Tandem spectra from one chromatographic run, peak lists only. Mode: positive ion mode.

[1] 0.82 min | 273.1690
# peak_mz,rel. int.
273.167,1.000
238.111,0.116
256.126,0.113
255.078,0.099
189.059,0.084
239.089,0.073
257.192,0.058
237.117,0.055
186.110,0.053
100.071,0.050
271.019,0.049
134.061,0.048
164.020,0.048
237.145,0.048
157.143,0.045
174.976,0.045
151.098,0.044
107.995,0.044
153.054,0.044
172.949,0.044
197.143,0.042
213.089,0.042

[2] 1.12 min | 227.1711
# peak_mz,rel. int.
149.059,1.000
227.174,0.923
114.092,0.625
209.152,0.355
127.112,0.256
105.032,0.185
151.110,0.159
211.099,0.156
131.087,0.143
115.094,0.137
116.073,0.127
207.971,0.125
151.079,0.120
156.085,0.117
191.128,0.111
167.070,0.109
192.149,0.104
209.117,0.095
167.139,0.091
95.049,0.090
165.125,0.088
125.095,0.084

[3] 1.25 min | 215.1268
# peak_mz,rel. int.
215.127,1.000
93.073,0.157
199.088,0.156
140.067,0.154
99.130,0.145
134.065,0.145
114.091,0.144
107.097,0.142
109.064,0.142
151.075,0.129
196.071,0.129
143.104,0.126
155.072,0.126
179.068,0.126
135.078,0.118
107.084,0.110
137.098,0.108
123.078,0.107
161.100,0.102
145.020,0.101
197.074,0.101
179.107,0.087

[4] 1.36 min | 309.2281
# peak_mz,rel. int.
291.216,1.000
157.123,0.642
117.095,0.473
293.201,0.443
175.133,0.425
183.099,0.376
99.080,0.223
244.069,0.203
101.059,0.192
209.188,0.189
263.196,0.189
271.075,0.178
292.050,0.178
205.115,0.173
81.069,0.162
191.094,0.157
249.153,0.141
119.067,0.138
182.082,0.137
292.127,0.137
303.013,0.137
103.037,0.135

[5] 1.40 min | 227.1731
# peak_mz,rel. int.
114.091,1.000
227.176,0.999
149.060,0.581
209.159,0.368
211.096,0.250
170.079,0.150
105.032,0.141
96.080,0.118
137.100,0.111
149.131,0.105
210.154,0.097
153.084,0.091
211.069,0.091
209.079,0.088
191.139,0.083
114.120,0.082
126.095,0.081
151.038,0.077
208.210,0.076
209.120,0.074
127.111,0.074
193.012,0.068

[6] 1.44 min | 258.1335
# peak_mz,rel. int.
258.135,1.000
140.149,0.052
164.077,0.039
241.148,0.033
155.107,0.033
221.120,0.031
241.101,0.030
225.144,0.029
231.172,0.027
234.071,0.026
172.956,0.026
179.180,0.026
147.079,0.025
102.972,0.025
114.091,0.025
131.117,0.024
165.090,0.024
93.066,0.024
154.089,0.024
223.092,0.023
88.043,0.023
118.075,0.022

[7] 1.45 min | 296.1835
# peak_mz,rel. int.
183.099,1.000
114.092,0.203
184.101,0.180
294.151,0.081
277.121,0.079
197.085,0.064
200.979,0.059
205.112,0.057
279.175,0.054
181.092,0.053
187.154,0.053
280.165,0.051
103.033,0.050
161.076,0.047
165.098,0.046
229.043,0.046
294.125,0.044
169.088,0.044
227.165,0.044
99.080,0.043
133.100,0.042
180.124,0.042

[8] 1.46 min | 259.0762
# peak_mz,rel. int.
259.080,1.000
241.148,0.119
243.089,0.092
123.118,0.085
241.106,0.064
172.010,0.061
210.146,0.061
225.091,0.060
183.105,0.060
187.035,0.060
218.133,0.059
207.098,0.058
125.100,0.057
179.071,0.057
223.202,0.057
154.090,0.055
160.060,0.055
240.120,0.054
223.172,0.052
187.057,0.052
123.080,0.051
191.090,0.051

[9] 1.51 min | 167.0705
# peak_mz,rel. int.
167.070,1.000
121.101,0.206
151.078,0.148
121.072,0.146
125.057,0.125
148.975,0.103
124.087,0.102
149.166,0.100
93.066,0.098
79.053,0.096
151.101,0.096
159.047,0.096
91.046,0.094
149.031,0.092
97.031,0.089
120.081,0.084
150.082,0.083
105.032,0.081
149.089,0.080
99.082,0.067
131.066,0.067
107.089,0.066

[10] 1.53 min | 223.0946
# peak_mz,rel. int.
223.094,1.000
103.038,0.076
206.051,0.075
161.096,0.073
147.069,0.070
103.075,0.060
90.059,0.057
95.087,0.052
190.070,0.052
120.044,0.050
191.064,0.046
101.063,0.043
205.102,0.041
135.081,0.038
117.067,0.038
205.083,0.035
150.090,0.033
109.061,0.033
162.164,0.033
206.140,0.033
163.107,0.030
165.082,0.029

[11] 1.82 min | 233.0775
# peak_mz,rel. int.
233.077,1.000
217.143,0.172
215.094,0.168
217.104,0.135
181.081,0.133
199.091,0.128
155.073,0.109
216.131,0.107
217.065,0.098
147.978,0.096
135.080,0.089
174.062,0.080
177.078,0.077
137.055,0.074
179.110,0.072
196.104,0.067
175.063,0.065
79.050,0.064
139.075,0.062
125.094,0.058
144.064,0.054
95.085,0.050

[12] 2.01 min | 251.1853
# peak_mz,rel. int.
251.185,1.000
117.091,0.911
233.173,0.469
103.037,0.419
175.098,0.264
217.132,0.232
235.116,0.217
178.093,0.196
147.066,0.178
235.016,0.175
209.074,0.163
217.163,0.159
129.053,0.157
233.073,0.157
105.029,0.155
189.049,0.155
209.111,0.150
117.058,0.135
125.094,0.134
221.110,0.134
165.127,0.129
187.091,0.129

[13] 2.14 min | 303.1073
# peak_mz,rel. int.
303.105,1.000
137.060,0.534
231.086,0.047
138.062,0.031
181.066,0.021
122.035,0.018
301.155,0.016
245.098,0.016
167.068,0.016
273.114,0.016
285.118,0.013
213.093,0.013
205.125,0.013
242.094,0.012
285.156,0.012

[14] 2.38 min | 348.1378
# peak_mz,rel. int.
185.080,1.000
348.134,0.446
211.076,0.337
275.110,0.278
289.129,0.227
311.124,0.172
153.056,0.144
186.086,0.116
212.078,0.105
225.090,0.085
276.112,0.076
293.117,0.063
154.061,0.053
257.100,0.051
269.114,0.051
249.090,0.045
253.081,0.043
290.128,0.043
312.129,0.043
183.078,0.037
251.105,0.037
293.174,0.035

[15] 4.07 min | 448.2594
# peak_mz,rel. int.
448.260,1.000
389.250,0.677
390.252,0.139
431.225,0.089
446.241,0.064
245.141,0.052
231.122,0.047
331.206,0.040
445.244,0.040
432.236,0.039
275.150,0.039
393.263,0.038
411.273,0.037
213.111,0.036
375.239,0.032
413.218,0.031
227.125,0.031
261.136,0.030
411.231,0.029
385.219,0.028
371.245,0.027

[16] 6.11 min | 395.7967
# peak_mz,rel. int.
117.091,1.000
175.133,0.724
233.175,0.380
131.070,0.164
291.216,0.135
115.075,0.079
118.095,0.073
186.123,0.070
99.081,0.064
135.101,0.064
204.154,0.063
367.270,0.057
103.076,0.054
349.259,0.048
176.136,0.040
87.044,0.039
292.225,0.036
193.147,0.036
137.107,0.035
262.196,0.035
81.033,0.035
146.111,0.033

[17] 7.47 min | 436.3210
# peak_mz,rel. int.
117.091,1.000
175.133,0.740
157.122,0.307
99.079,0.294
233.175,0.269
115.075,0.201
291.218,0.102
176.134,0.083
101.095,0.072
118.095,0.067
135.103,0.060
100.082,0.046
97.064,0.039
367.263,0.038
349.259,0.035
309.229,0.032
251.187,0.028
159.131,0.028
407.301,0.027
234.185,0.026
215.165,0.024
158.127,0.020

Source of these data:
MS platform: maXis
Run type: blank
Dataset: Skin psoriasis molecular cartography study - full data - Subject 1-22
